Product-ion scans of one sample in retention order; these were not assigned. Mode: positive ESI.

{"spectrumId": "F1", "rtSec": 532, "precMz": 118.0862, "Mz": [118.0882, 100.1074, 99.9470, 95.9400, 94.9435, 85.9461, 77.9311, 76.9324], "I": [100, 3, 4, 5, 4, 4, 4, 16]}

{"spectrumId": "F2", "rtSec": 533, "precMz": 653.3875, "Mz": [653.3885, 526.6738, 458.7815, 420.2069, 385.7360, 375.1489, 354.3787, 350.9494, 342.7763, 338.1073, 337.1075, 315.1372, 311.2960, 289.2523, 248.2524, 247.2409, 247.0425, 225.0100, 223.1002, 209.1214, 183.0596, 163.0652, 155.0323, 149.9451, 137.0811, 114.1322, 97.0647, 79.0531], "I": [100, 6, 6, 5, 5, 6, 6, 6, 7, 36, 95, 12, 6, 9, 6, 7, 6, 6, 6, 6, 6, 6, 6, 6, 6, 7, 8, 6]}

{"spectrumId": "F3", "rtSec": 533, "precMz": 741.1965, "Mz": [737.4890, 505.1091, 503.1053, 429.0962, 415.0345, 359.0287, 357.0664, 356.0735, 355.0685, 344.9756, 326.9642, 301.0651, 300.0602, 299.0623, 282.0518, 281.0512, 266.9997, 248.9884, 240.0979, 239.0893, 225.0441, 221.0866, 208.0322, 191.0004, 167.0566, 150.0440, 149.0459, 123.0788], "I": [6, 7, 14, 20, 15, 24, 6, 7, 27, 6, 9, 14, 12, 100, 6, 12, 9, 5, 6, 6, 21, 6, 5, 6, 6, 6, 12, 5]}

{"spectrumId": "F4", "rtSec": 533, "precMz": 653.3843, "Mz": [653.3890, 617.6078, 585.8005, 514.7003, 496.3326, 453.7273, 414.2738, 384.7253, 338.1107, 337.1035, 311.2942, 309.1241, 265.2626, 265.2265, 264.2711, 252.2638, 251.0987, 235.8039, 206.1126, 205.1656, 191.1854, 139.0337, 135.1031, 125.1337, 125.0584, 123.0406, 119.0880, 81.0716], "I": [100, 4, 4, 4, 5, 6, 6, 5, 10, 32, 9, 5, 4, 5, 8, 4, 6, 4, 4, 5, 7, 4, 5, 4, 5, 4, 4, 5]}

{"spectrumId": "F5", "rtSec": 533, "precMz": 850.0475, "Mz": [850.0444, 847.6026, 809.0096, 808.0002, 807.9403, 803.2129, 737.3290, 731.1782, 421.8265, 359.9468, 340.7273, 319.9316, 299.9306, 255.1547, 248.9142, 245.9364, 237.1091, 229.9205, 225.9294, 215.1438, 209.1440, 186.1265, 185.1166, 175.9917, 162.9595, 99.0839, 97.0971, 83.0844], "I": [17, 14, 37, 100, 20, 22, 14, 15, 14, 17, 15, 31, 35, 14, 14, 19, 15, 19, 21, 15, 16, 36, 15, 18, 13, 21, 13, 16]}

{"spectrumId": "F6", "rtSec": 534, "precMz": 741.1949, "Mz": [504.1102, 503.1082, 430.0924, 429.0912, 417.0386, 416.0376, 415.0326, 360.0307, 359.0320, 356.0735, 355.0695, 344.9787, 341.0198, 326.9640, 301.0608, 300.0638, 299.0624, 282.0497, 281.0511, 266.9988, 265.0168, 239.0971, 225.0409, 221.0857, 207.0334, 167.0556, 149.0447, 147.0629], "I": [10, 28, 8, 34, 10, 11, 22, 8, 39, 10, 18, 8, 9, 11, 11, 28, 100, 8, 18, 7, 7, 26, 11, 8, 8, 27, 19, 8]}

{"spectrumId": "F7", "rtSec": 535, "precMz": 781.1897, "Mz": [781.1895, 693.9919, 429.0874, 373.1037, 372.1068, 371.0969, 355.0719, 299.0624, 297.0815, 287.0280, 286.0084, 285.0123, 283.0420, 281.0567, 268.9985, 267.9962, 267.0007, 250.9665, 225.0396, 223.0627, 190.9982, 175.1318, 157.1187, 149.0465, 118.0932, 117.0902, 115.0782, 87.0428], "I": [100, 8, 8, 21, 13, 13, 6, 16, 6, 6, 9, 10, 8, 8, 7, 12, 16, 6, 9, 15, 6, 16, 7, 8, 7, 31, 13, 6]}

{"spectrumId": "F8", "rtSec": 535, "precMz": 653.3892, "Mz": [653.3865, 651.4437, 613.5477, 573.2589, 568.6039, 466.6519, 338.1131, 337.1028, 316.1496, 313.3033, 311.2952, 294.1519, 272.1981, 263.0968, 243.1197, 223.0648, 190.9094, 162.9124, 158.9612, 149.1363, 126.0290, 124.0901, 117.0872, 113.0616, 105.0391, 99.0466, 82.0356, 79.0523], "I": [100, 5, 7, 5, 6, 8, 27, 64, 6, 8, 15, 5, 6, 7, 5, 9, 5, 6, 8, 6, 6, 5, 6, 6, 7, 8, 5, 7]}

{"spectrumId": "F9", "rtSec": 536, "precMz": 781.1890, "Mz": [781.1899, 693.9939, 373.1017, 372.1024, 371.1087, 357.0662, 356.0697, 355.0689, 301.0592, 300.0597, 299.0614, 297.0830, 286.0101, 281.0517, 268.9798, 268.0011, 266.9971, 233.1748, 225.0434, 223.0630, 209.0134, 207.0306, 175.1337, 149.0456, 117.0923, 115.0754, 108.0868, 101.0961], "I": [100, 10, 10, 10, 12, 12, 11, 10, 7, 18, 19, 7, 8, 7, 8, 7, 10, 12, 17, 15, 8, 7, 23, 12, 30, 11, 15, 8]}

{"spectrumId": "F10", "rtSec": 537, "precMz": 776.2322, "Mz": [693.9869, 503.1177, 447.1136, 446.1199, 445.1222, 429.0946, 373.0903, 372.1019, 371.1039, 360.0305, 359.0278, 356.0733, 355.0686, 341.0242, 299.0598, 298.0848, 297.0842, 286.0103, 285.0109, 281.0490, 267.0002, 248.9873, 233.1763, 225.0440, 223.0668, 149.0464, 117.0900, 87.0422], "I": [14, 11, 13, 22, 25, 20, 29, 28, 100, 12, 28, 17, 52, 19, 62, 11, 19, 15, 29, 25, 20, 14, 11, 42, 23, 24, 29, 10]}

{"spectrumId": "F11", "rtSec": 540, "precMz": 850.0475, "Mz": [850.0428, 809.0030, 808.0010, 803.2338, 795.5427, 696.0217, 679.4750, 675.9915, 655.9729, 621.4232, 554.8823, 473.9747, 462.0027, 429.3096, 337.1012, 329.1883, 317.9424, 299.9305, 265.2460, 248.9212, 236.9653, 236.7478, 230.9279, 227.9262, 215.1491, 191.9001, 175.1390, 140.0757], "I": [6, 16, 100, 8, 5, 5, 6, 12, 5, 6, 7, 5, 7, 7, 8, 5, 6, 6, 8, 5, 11, 5, 5, 12, 5, 5, 14, 5]}

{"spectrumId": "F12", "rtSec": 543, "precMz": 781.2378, "Mz": [694.9829, 693.9942, 483.3450, 368.2779, 337.1040, 332.2550, 291.2163, 273.1990, 233.1743, 226.9140, 190.8972, 176.1381, 175.1339, 173.1128, 166.1297, 159.1444, 158.1261, 157.1264, 137.1063, 118.0931, 117.0902, 116.0774, 115.0751, 108.0852, 101.0972, 99.0795, 88.0483, 87.0426], "I": [4, 16, 4, 3, 5, 4, 7, 3, 11, 4, 3, 9, 39, 6, 4, 4, 5, 4, 13, 11, 100, 3, 38, 51, 12, 15, 4, 18]}

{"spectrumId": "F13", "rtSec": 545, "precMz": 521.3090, "Mz": [521.3102, 476.4056, 378.8289, 359.0223, 312.0280, 301.0632, 299.0639, 279.9079, 259.1078, 249.9828, 240.1062, 228.1005, 225.0439, 223.0604, 209.0806, 208.0357, 207.0346, 205.0149, 199.0654, 187.1432, 183.0664, 183.0318, 169.0502, 158.9825, 155.0201, 149.0413, 113.0586, 95.0487], "I": [100, 7, 5, 4, 4, 7, 11, 6, 5, 9, 5, 5, 21, 9, 5, 5, 5, 5, 8, 6, 8, 4, 5, 4, 4, 6, 5, 6]}

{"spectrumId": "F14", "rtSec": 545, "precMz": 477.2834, "Mz": [477.2826, 475.4055, 475.2836, 435.2453, 419.2223, 419.2010, 417.0996, 415.2859, 393.0169, 391.2998, 377.1768, 363.1684, 361.1779, 252.0498, 240.0772, 233.0713, 232.1396, 218.9886, 212.0168, 191.0065, 189.0429, 188.1192, 124.8332, 82.0778], "I": [100, 19, 7, 7, 9, 10, 11, 6, 13, 7, 9, 12, 10, 7, 11, 10, 8, 11, 8, 6, 8, 11, 9, 9]}

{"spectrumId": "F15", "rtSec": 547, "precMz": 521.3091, "Mz": [521.3115, 519.2988, 475.3102, 427.2483, 409.1744, 391.1617, 345.7133, 323.1213, 319.1487, 304.8305, 299.0572, 287.0680, 281.0466, 268.9724, 267.9836, 244.9559, 243.0762, 223.0667, 210.8893, 199.0575, 194.1065, 190.9015, 160.0037, 154.9965, 153.0888, 137.1335, 86.0566, 83.0866], "I": [100, 8, 6, 6, 6, 13, 6, 7, 6, 5, 10, 5, 8, 7, 6, 6, 7, 9, 7, 9, 7, 15, 6, 5, 5, 7, 6, 5]}

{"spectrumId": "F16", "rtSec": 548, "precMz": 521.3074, "Mz": [521.3104, 461.3201, 419.0219, 353.1561, 341.2698, 335.1876, 299.0612, 298.9240, 297.0855, 295.1206, 287.1070, 260.9492, 228.0923, 225.0436, 223.0643, 213.0381, 183.0635, 181.1577, 181.0189, 152.9974, 149.0154, 139.0729, 139.0383, 125.0695, 123.0075, 111.0432, 98.0738, 86.0952], "I": [100, 6, 5, 5, 7, 5, 20, 6, 12, 5, 12, 6, 5, 6, 5, 5, 5, 6, 5, 6, 5, 6, 6, 7, 6, 5, 5, 6]}

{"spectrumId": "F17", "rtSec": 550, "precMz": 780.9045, "Mz": [694.9997, 693.9943, 621.4164, 517.2265, 389.9218, 291.2177, 233.1766, 230.2514, 208.9139, 190.9055, 175.1332, 166.1284, 162.9118, 159.1420, 158.9913, 157.1169, 137.1063, 118.0936, 117.0915, 116.0792, 115.0754, 113.0608, 108.0860, 101.0956, 100.0831, 99.0791, 97.0629, 87.0424], "I": [5, 10, 5, 5, 4, 13, 38, 4, 4, 4, 53, 15, 5, 11, 4, 11, 37, 6, 100, 4, 39, 4, 33, 18, 4, 30, 4, 22]}

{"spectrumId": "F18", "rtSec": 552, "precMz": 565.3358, "Mz": [565.3360, 542.0406, 534.4032, 476.7224, 401.0887, 378.9875, 339.1700, 328.3378, 327.3295, 311.3170, 310.3160, 310.1344, 309.3254, 299.3039, 290.8277, 287.1129, 283.2831, 282.2804, 281.2956, 268.1187, 239.0812, 209.1527, 202.9254, 184.1066, 165.1638, 123.0399, 113.0577, 95.0866], "I": [100, 2, 2, 2, 2, 2, 2, 3, 2, 4, 17, 2, 5, 12, 2, 2, 4, 5, 5, 2, 2, 2, 2, 4, 2, 2, 3, 2]}

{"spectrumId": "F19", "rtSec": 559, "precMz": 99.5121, "Mz": [98.0083, 97.0090, 88.9999, 88.0044, 84.9434, 83.9996, 78.9992], "I": [21, 100, 7, 43, 8, 10, 13]}

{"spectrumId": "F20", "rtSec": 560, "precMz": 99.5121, "Mz": [98.0076, 97.0097, 93.0019, 90.0025, 89.0110, 88.0045, 79.9949, 78.9991], "I": [15, 100, 6, 8, 8, 55, 9, 10]}

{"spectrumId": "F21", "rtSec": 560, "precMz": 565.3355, "Mz": [565.3345, 563.3003, 546.4840, 516.9764, 419.2716, 404.2322, 377.0048, 369.1570, 333.1848, 331.1949, 329.3428, 327.3386, 320.1611, 311.3169, 310.3091, 282.2784, 282.0433, 271.1634, 245.0620, 245.0339, 214.8868, 210.0786, 202.0486, 199.1186, 180.8716, 177.0849, 170.0553, 157.9852], "I": [100, 3, 3, 4, 3, 3, 3, 3, 3, 4, 3, 4, 3, 5, 14, 6, 4, 3, 4, 3, 3, 3, 3, 3, 3, 5, 3, 3]}

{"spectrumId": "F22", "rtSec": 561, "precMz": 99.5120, "Mz": [98.0094, 97.0085, 89.0019, 88.0042, 83.9925, 78.9998], "I": [24, 100, 12, 20, 2, 13]}

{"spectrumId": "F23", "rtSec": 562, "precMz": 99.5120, "Mz": [98.0044, 97.0088, 93.0021, 89.0024, 88.0038, 83.9387, 75.9410], "I": [31, 100, 7, 14, 86, 7, 4]}

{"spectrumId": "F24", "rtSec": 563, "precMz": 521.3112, "Mz": [521.3104, 519.2411, 482.9108, 419.1948, 415.0227, 344.9856, 320.2935, 317.0802, 299.0665, 281.0426, 258.8932, 253.2818, 248.9888, 225.0463, 224.0647, 223.0603, 221.9780, 214.1109, 199.0582, 191.9573, 183.0613, 177.0887, 171.0946, 168.0634, 151.0424, 150.8411, 133.9614, 111.0413], "I": [100, 5, 4, 5, 6, 3, 4, 5, 19, 5, 5, 4, 4, 7, 5, 4, 4, 4, 4, 4, 6, 3, 5, 4, 3, 6, 5, 4]}

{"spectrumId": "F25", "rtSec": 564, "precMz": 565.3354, "Mz": [565.3342, 563.5443, 519.3341, 456.3190, 437.2262, 386.2747, 327.3380, 311.3369, 310.3164, 310.2520, 307.0991, 305.1954, 300.3292, 293.1742, 289.1426, 284.3007, 283.2800, 282.2818, 281.2948, 280.2545, 275.1234, 246.0647, 199.0562, 172.9771, 125.0210, 111.0078, 97.0640, 81.0690], "I": [100, 7, 7, 5, 4, 5, 4, 5, 20, 5, 4, 5, 4, 4, 4, 5, 4, 12, 10, 4, 4, 4, 4, 4, 4, 4, 6, 4]}

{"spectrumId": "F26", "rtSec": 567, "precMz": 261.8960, "Mz": [261.8984, 257.8903, 253.9084, 251.9161, 244.8892, 243.8810, 240.8807, 238.9888, 238.8766, 235.8764, 234.8990, 233.8999, 228.8908, 221.1210, 220.8676, 217.8879, 216.9988, 215.8945, 212.8805, 202.8533, 194.8675, 193.9950, 192.8740, 174.8617, 128.9739, 126.9576, 115.9638, 101.0641], "I": [100, 36, 35, 56, 16, 32, 24, 20, 47, 18, 18, 66, 31, 18, 23, 18, 19, 27, 25, 40, 18, 16, 28, 35, 18, 20, 42, 19]}

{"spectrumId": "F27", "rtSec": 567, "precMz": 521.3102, "Mz": [521.3094, 449.2159, 409.1878, 401.9926, 361.0332, 359.0314, 326.8336, 300.0599, 299.0618, 283.0281, 281.0537, 251.0904, 228.8907, 227.0334, 225.0431, 223.0654, 219.0505, 207.0306, 206.9759, 192.0072, 188.9085, 167.0603, 163.1119, 154.8302, 149.0420, 136.9905, 123.0453, 115.9654], "I": [100, 4, 4, 4, 4, 4, 4, 12, 17, 4, 5, 3, 4, 4, 10, 7, 4, 5, 5, 3, 4, 5, 3, 3, 3, 3, 5, 4]}

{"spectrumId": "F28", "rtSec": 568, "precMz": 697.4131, "Mz": [697.4141, 694.4814, 694.4520, 642.3575, 612.5744, 586.9508, 419.1973, 381.1564, 376.1577, 369.1957, 357.1662, 349.9300, 337.1836, 337.1631, 328.9857, 308.1572, 282.0487, 271.1172, 232.1376, 211.0260, 203.0465, 194.9937, 194.1267, 188.9854, 135.0625, 133.0999, 88.0019, 83.0866], "I": [100, 4, 4, 5, 5, 3, 3, 5, 3, 5, 5, 3, 3, 4, 3, 3, 4, 3, 4, 6, 3, 4, 4, 3, 4, 4, 3, 4]}

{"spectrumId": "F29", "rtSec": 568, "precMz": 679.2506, "Mz": [461.2876, 447.9480, 399.9301, 395.3840, 379.1939, 367.2161, 365.1396, 357.2719, 355.0822, 338.8308, 337.1067, 332.8253, 311.9105, 300.8061, 288.8788, 287.2792, 265.0171, 243.8856, 219.0229, 211.0938, 209.0725, 197.0726, 191.1765, 159.0276, 149.0689, 136.1218, 133.0872, 121.0993], "I": [9, 9, 8, 12, 8, 8, 100, 10, 8, 9, 27, 10, 10, 8, 9, 8, 8, 9, 8, 8, 8, 7, 8, 8, 11, 9, 14, 9]}

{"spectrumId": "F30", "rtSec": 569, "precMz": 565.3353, "Mz": [565.3348, 563.5529, 563.3727, 539.3447, 503.4413, 503.3216, 482.1250, 453.2103, 447.2594, 327.3406, 310.3159, 308.2988, 307.1075, 293.2176, 282.2764, 271.1140, 245.8307, 210.0714, 209.0846, 195.0962, 176.2278, 155.1746, 155.0301, 145.9910, 130.0634, 125.0178, 124.0862, 112.1058], "I": [100, 5, 3, 3, 3, 3, 3, 3, 3, 5, 9, 5, 3, 3, 10, 3, 4, 3, 3, 3, 3, 3, 5, 3, 3, 3, 3, 4]}

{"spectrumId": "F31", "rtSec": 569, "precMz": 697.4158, "Mz": [697.4119, 695.7091, 551.9288, 520.0671, 449.1261, 305.1175, 302.1448, 295.8062, 287.1568, 271.1628, 269.8117, 246.0797, 235.1512, 227.1617, 202.9043, 199.0642, 189.1325, 170.9698, 169.0547, 167.0174, 166.1674, 165.1265, 151.0778, 123.0422, 115.9617, 101.0571, 97.1002, 89.0592], "I": [100, 4, 5, 4, 4, 4, 4, 5, 5, 4, 4, 5, 4, 5, 4, 5, 4, 5, 5, 6, 4, 4, 4, 5, 4, 5, 5, 5]}

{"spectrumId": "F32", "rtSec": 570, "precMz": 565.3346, "Mz": [565.3353, 563.5889, 526.4128, 504.3458, 504.3191, 503.3307, 381.2380, 325.3289, 310.3105, 309.3308, 300.0444, 284.2976, 282.2785, 281.2871, 281.2654, 280.2617, 279.1468, 265.0551, 261.1915, 183.0746, 169.8241, 163.0904, 162.1140, 157.0848, 151.0103, 133.0830, 123.0423, 79.0519], "I": [100, 2, 3, 3, 4, 2, 2, 4, 13, 3, 3, 2, 9, 3, 4, 3, 3, 2, 2, 2, 3, 2, 3, 2, 2, 5, 3, 2]}

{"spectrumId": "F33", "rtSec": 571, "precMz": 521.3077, "Mz": [521.3123, 519.3635, 519.2155, 359.0363, 344.9797, 300.0625, 299.0649, 298.9455, 282.0581, 281.0524, 227.0215, 225.0455, 224.0630, 223.0621, 216.0550, 211.0037, 209.1193, 209.0787, 209.0107, 207.0315, 170.9939, 167.0561, 159.0430, 150.0461, 149.0415, 135.1135, 91.0561, 83.0175], "I": [100, 5, 3, 4, 6, 6, 18, 3, 5, 19, 3, 18, 6, 15, 3, 3, 3, 3, 5, 6, 3, 5, 4, 4, 4, 3, 3, 3]}

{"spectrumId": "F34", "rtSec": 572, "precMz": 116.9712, "Mz": [116.9725, 110.9396, 104.9374, 102.9420, 92.9476, 76.9328], "I": [100, 12, 9, 8, 47, 30]}

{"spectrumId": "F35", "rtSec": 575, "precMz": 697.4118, "Mz": [697.4080, 694.4932, 656.9347, 652.4106, 576.1278, 517.4730, 460.1536, 448.2600, 419.1873, 395.3819, 386.9773, 351.1726, 309.9009, 304.9130, 281.0276, 271.1548, 263.1084, 245.0445, 245.0198, 229.0355, 195.1067, 183.1001, 169.0876, 167.9693, 163.0666, 161.1049, 137.0543, 123.0424], "I": [100, 5, 5, 5, 4, 4, 4, 6, 4, 4, 5, 5, 4, 4, 4, 8, 4, 4, 5, 7, 5, 4, 4, 4, 4, 5, 6, 4]}

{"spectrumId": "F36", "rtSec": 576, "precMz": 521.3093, "Mz": [521.3113, 419.0472, 408.2347, 399.7013, 378.0121, 326.9593, 321.7051, 314.1822, 308.9069, 300.0664, 299.0566, 294.1109, 283.0534, 283.0249, 267.9556, 237.1056, 236.0568, 225.0484, 223.0605, 219.0360, 201.1117, 192.0657, 173.0950, 152.8225, 144.0733, 142.0979, 140.0395, 123.1184], "I": [100, 3, 3, 3, 4, 5, 4, 3, 4, 8, 12, 3, 5, 4, 3, 4, 5, 7, 6, 4, 3, 3, 4, 3, 3, 3, 4, 3]}

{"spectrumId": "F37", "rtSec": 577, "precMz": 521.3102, "Mz": [521.3076, 498.2691, 416.0371, 393.2043, 301.0640, 299.0635, 282.0524, 280.0451, 273.1600, 262.8364, 255.1297, 249.9867, 225.0380, 223.0698, 209.0836, 197.1567, 191.0382, 184.0727, 183.1025, 161.0781, 139.0797, 136.0379, 132.0846, 121.1024, 121.0144, 113.0584, 96.0894, 95.0852], "I": [100, 3, 3, 3, 3, 11, 3, 3, 3, 4, 3, 3, 5, 6, 3, 3, 3, 6, 3, 3, 4, 3, 3, 3, 3, 3, 3, 3]}

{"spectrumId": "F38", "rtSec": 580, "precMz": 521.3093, "Mz": [521.3090, 519.2873, 430.7448, 410.1826, 366.6784, 347.9718, 299.0578, 283.0366, 280.1271, 249.9655, 225.0430, 224.0463, 220.9899, 209.0143, 207.0344, 192.0712, 181.0859, 172.8663, 170.0913, 167.0552, 157.0996, 155.0338, 149.0483, 117.9597, 115.0321, 99.0423, 95.0861, 86.0947], "I": [100, 4, 4, 4, 5, 4, 13, 6, 4, 4, 7, 4, 5, 4, 4, 5, 5, 5, 4, 7, 5, 6, 6, 7, 5, 5, 5, 5]}

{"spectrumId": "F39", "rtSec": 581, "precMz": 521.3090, "Mz": [521.3075, 518.4420, 518.3729, 499.8291, 476.3266, 345.9755, 337.1082, 299.0930, 299.0610, 283.8549, 255.0939, 239.1318, 230.8735, 225.0463, 207.0348, 199.0602, 182.1472, 181.0822, 168.0568, 164.9862, 160.9714, 152.8299, 143.0905, 138.0104, 125.0910, 123.0406, 117.0025, 101.0577], "I": [100, 4, 4, 6, 4, 5, 4, 4, 14, 4, 3, 10, 4, 6, 5, 5, 4, 5, 4, 4, 3, 4, 4, 5, 4, 3, 4, 4]}

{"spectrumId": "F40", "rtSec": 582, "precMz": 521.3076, "Mz": [521.3094, 460.8636, 384.0880, 359.0245, 329.1919, 301.0714, 301.0408, 299.0645, 271.1502, 269.0475, 266.9997, 235.1298, 225.0787, 225.0393, 223.0656, 215.0099, 208.0173, 193.0213, 191.9987, 190.9947, 181.0962, 156.0081, 153.0879, 150.0462, 146.0185, 138.0157, 137.0586, 136.0863], "I": [100, 3, 3, 7, 3, 3, 3, 14, 5, 3, 3, 4, 3, 5, 15, 3, 3, 3, 3, 3, 4, 3, 3, 3, 3, 3, 3, 3]}

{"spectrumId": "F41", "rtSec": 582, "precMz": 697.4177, "Mz": [697.4126, 678.7316, 637.2996, 618.9216, 447.2197, 383.1594, 373.0230, 370.0793, 345.1675, 337.1147, 325.1358, 287.1448, 283.1572, 283.1136, 272.1645, 251.0837, 247.2416, 228.1197, 210.9946, 193.0177, 189.9919, 183.9328, 181.0876, 170.0529, 165.0504, 141.0903, 111.0396, 101.0608], "I": [100, 3, 3, 4, 3, 3, 3, 3, 4, 6, 3, 4, 3, 5, 5, 3, 3, 3, 3, 3, 3, 3, 3, 7, 3, 4, 4, 5]}

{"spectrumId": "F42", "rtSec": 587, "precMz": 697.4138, "Mz": [697.4158, 695.7168, 695.2301, 694.6362, 678.1139, 600.1443, 425.1454, 385.1976, 354.9099, 353.1502, 339.9411, 316.1484, 271.1480, 255.0956, 244.8770, 223.0682, 217.0376, 213.1678, 190.9041, 181.0812, 168.8398, 167.0572, 166.0579, 137.0550, 135.1048, 125.0992, 91.0583, 83.0849], "I": [100, 3, 4, 3, 3, 3, 4, 4, 3, 3, 3, 3, 3, 3, 3, 3, 3, 4, 4, 3, 4, 3, 3, 3, 3, 4, 3, 4]}

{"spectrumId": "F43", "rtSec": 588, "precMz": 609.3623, "Mz": [609.3618, 607.4460, 549.8764, 538.2583, 478.9825, 475.0218, 460.0148, 338.1471, 337.1137, 310.3148, 299.0648, 295.9231, 291.1018, 281.2294, 271.1070, 269.1342, 243.1217, 212.8779, 177.1211, 175.0713, 161.1279, 132.1041, 129.0547, 123.0797, 123.0435, 119.0585, 115.9624, 87.0448], "I": [100, 3, 3, 4, 3, 4, 4, 3, 10, 5, 3, 4, 4, 3, 4, 3, 4, 4, 4, 4, 4, 4, 4, 4, 3, 4, 4, 4]}

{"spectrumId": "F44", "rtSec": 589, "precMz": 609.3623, "Mz": [609.3626, 607.3295, 537.2637, 491.6917, 375.1526, 371.1044, 335.0677, 333.1693, 320.7258, 295.1535, 295.1200, 288.0078, 267.1287, 260.0873, 233.1726, 215.0258, 199.0562, 197.0812, 177.1066, 139.0740, 137.0571, 131.0724, 125.0409, 124.0852, 123.0374, 117.0526, 97.0628, 92.0562], "I": [100, 4, 3, 3, 3, 3, 3, 4, 3, 3, 3, 3, 3, 3, 3, 3, 5, 5, 3, 3, 3, 3, 3, 3, 3, 3, 3, 3]}

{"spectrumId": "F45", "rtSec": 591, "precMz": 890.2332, "Mz": [431.0806, 430.0857, 429.0900, 417.0372, 400.9824, 369.1230, 359.0284, 357.0792, 356.0658, 355.0699, 341.0179, 324.9980, 299.0620, 295.0988, 285.0128, 281.0526, 267.9993, 267.0018, 241.0971, 239.0978, 226.0443, 225.0435, 221.0853, 207.0327, 151.0444, 149.0444, 147.0638, 85.1023], "I": [32, 36, 100, 13, 13, 18, 46, 15, 19, 77, 29, 14, 51, 18, 23, 42, 13, 19, 15, 76, 18, 66, 16, 21, 13, 36, 30, 14]}

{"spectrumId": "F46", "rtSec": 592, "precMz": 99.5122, "Mz": [98.0065, 97.0088, 92.9477, 91.9888, 89.0009, 88.0032, 84.9444, 79.9963, 78.9990, 76.9327], "I": [7, 100, 3, 11, 15, 46, 7, 9, 15, 5]}

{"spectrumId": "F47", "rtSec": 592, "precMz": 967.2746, "Mz": [519.1267, 446.1271, 445.1271, 431.0860, 430.0904, 429.0898, 373.1010, 372.1038, 371.1018, 359.0279, 356.0758, 355.0713, 341.0173, 326.9753, 324.9854, 301.0605, 300.0613, 299.0628, 285.0128, 282.0563, 281.0533, 268.9780, 266.9982, 239.0946, 225.0445, 223.0631, 221.0868, 167.0566], "I": [12, 21, 35, 25, 32, 53, 16, 16, 100, 32, 34, 61, 16, 12, 12, 15, 24, 48, 15, 13, 44, 18, 25, 23, 25, 28, 13, 19]}

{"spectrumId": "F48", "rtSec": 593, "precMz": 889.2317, "Mz": [431.0962, 430.0892, 429.0898, 415.0439, 360.0329, 359.0306, 357.0711, 356.0703, 355.0695, 341.0208, 313.1184, 300.0612, 299.0623, 295.0989, 285.0078, 281.0518, 268.0008, 267.0000, 265.0246, 240.0976, 239.0944, 225.0432, 221.0877, 207.0349, 167.0578, 150.0445, 149.0461, 147.0666], "I": [14, 43, 100, 16, 21, 32, 25, 42, 90, 15, 11, 18, 87, 15, 17, 26, 11, 22, 21, 11, 71, 40, 30, 24, 34, 13, 53, 16]}

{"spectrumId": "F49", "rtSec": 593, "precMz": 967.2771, "Mz": [446.1238, 445.1215, 431.0841, 430.0909, 429.0899, 373.1042, 372.1020, 371.1024, 360.0319, 359.0293, 356.0700, 355.0732, 342.0189, 341.0169, 299.0621, 295.1020, 285.0108, 281.0525, 268.0010, 267.0001, 265.0213, 239.0953, 225.0441, 223.0636, 207.0326, 167.0544, 149.0473, 147.0687], "I": [24, 39, 18, 21, 74, 15, 29, 57, 25, 50, 38, 100, 16, 30, 42, 15, 77, 34, 15, 37, 28, 33, 39, 29, 16, 23, 18, 15]}

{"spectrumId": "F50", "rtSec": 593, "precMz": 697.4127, "Mz": [697.4144, 695.4797, 659.6609, 593.3267, 529.2314, 471.0973, 435.2989, 411.2352, 403.1930, 387.1161, 383.2039, 378.9619, 340.9774, 306.7637, 262.8160, 232.0959, 202.0683, 197.0795, 190.9012, 184.1133, 183.0990, 181.0852, 172.0050, 157.1027, 133.9721, 109.1010, 93.0681, 89.0611], "I": [100, 4, 4, 4, 6, 4, 5, 4, 5, 4, 4, 4, 5, 6, 4, 4, 4, 4, 10, 5, 4, 4, 4, 4, 4, 6, 4, 4]}

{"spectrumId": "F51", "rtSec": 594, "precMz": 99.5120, "Mz": [98.0005, 97.0095, 89.0017, 88.0037, 79.9950, 78.9990], "I": [10, 100, 7, 57, 6, 7]}

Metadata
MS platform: maXis
Sample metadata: run type: blank
Title: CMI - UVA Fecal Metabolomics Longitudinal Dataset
